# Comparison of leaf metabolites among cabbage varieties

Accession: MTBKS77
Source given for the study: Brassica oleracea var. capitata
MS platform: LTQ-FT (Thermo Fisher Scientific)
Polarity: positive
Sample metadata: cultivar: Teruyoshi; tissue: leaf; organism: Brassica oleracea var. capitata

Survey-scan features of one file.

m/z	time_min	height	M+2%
476.161	6.39	3.1e4	-
494.138	6.39	2.6e4	-
723.162	6.39	2.6e4	-
276.123	6.39	1.0e4	-
364.269	6.41	4.1e4	-
462.181	6.41	3.0e4	-
249.205	6.41	2.2e4	-
489.177	6.41	1.6e4	-
494.163	6.41	1.1e4	-
543.132	6.44	3.7e4	-
505.175	6.44	3.5e4	-
365.105	6.44	2.6e4	-
723.181	6.44	2.4e4	-
610.261	6.44	1.9e4	-
223.537	6.44	1.6e4	-
475.177	6.47	3.0e4	-
1174.403	6.47	2.4e4	-
265.074	6.47	2.4e4	-
523.186	6.47	2.4e4	-
864.318	6.47	2.3e4	-
223.534	6.47	1.4e4	-
380.022	6.47	1.0e4	-
264.073	6.50	2.8e4	-
383.077	6.50	2.5e4	-
266.232	6.50	2.0e4	-
965.331	6.54	3.5e4	-
707.221	6.54	3.4e4	-
162.076	6.54	2.9e4	-
360.157	6.54	2.4e4	-
783.216	6.54	1.7e4	-
702.282	6.54	1.6e4	-
377.041	6.57	4.0e4	-
264.075	6.57	1.9e4	-
362.154	6.57	1.4e4	-
223.538	6.57	1.2e4	-
222.097	6.60	2.9e4	-
147.076	6.63	2.4e4	-
441.109	6.65	2.4e4	-
381.086	6.65	1.1e4	-
263.012	6.71	1.8e4	-
810.938	6.71	7.7e3	-
379.038	6.73	4.1e4	-
1119.724	6.73	3.2e4	-
263.015	6.73	3.0e4	-
236.184	6.73	2.5e4	-
242.077	6.73	2.1e4	-
612.208	6.73	1.8e4	-
235.179	6.78	3.9e4	-
249.206	6.78	2.9e4	-
147.076	6.78	2.8e4	-
242.085	6.78	2.8e4	-
810.397	6.78	1.9e4	-
380.022	6.78	1.4e4	-
609.301	6.78	1.4e4	-
811.377	6.78	9.1e3	-
609.270	6.81	3.8e4	-
376.042	6.81	2.5e4	-
242.083	6.81	1.9e4	-
376.091	6.81	1.4e4	-
391.284	6.81	8.7e3	-
378.044	6.95	2.2e4	-
379.038	7.08	4.0e4	-
294.263	7.08	1.6e4	-
266.232	7.11	2.8e4	-
379.030	7.11	1.0e4	-
360.149	7.14	3.0e4	-
242.087	7.14	1.2e4	-
810.937	7.17	1.2e4	-
1146.751	7.24	1.4e4	-
1139.649	7.27	3.6e4	-
235.176	7.27	3.0e4	-
147.076	7.27	2.1e4	-
266.232	7.30	3.5e4	-
249.206	7.33	2.7e4	-
236.183	7.35	3.6e4	-
360.149	7.35	3.3e4	-
1140.652	7.35	1.9e4	-
378.026	7.38	4.0e4	-
147.076	7.38	1.8e4	-
269.810	7.38	1.4e4	-
249.206	7.43	2.0e4	-
811.400	7.43	1.9e4	-
294.263	7.43	1.4e4	-
223.533	7.43	1.1e4	-
610.210	7.45	1.4e4	-
381.079	7.45	9.5e3	-
198.097	7.48	1.1e4	-
1120.727	7.51	2.3e4	-
269.814	7.51	1.4e4	-
1124.677	7.54	1.5e4	-
224.185	7.54	1.3e4	-
473.071	7.54	1.3e4	-
1118.643	7.58	9.9e3	-
236.184	7.61	3.6e4	-
360.150	7.61	3.5e4	-
381.035	7.61	1.8e4	-
179.874	7.61	9.5e3	-
811.439	7.61	6.4e3	-
249.206	7.65	2.4e4	-
469.353	7.65	1.6e4	-
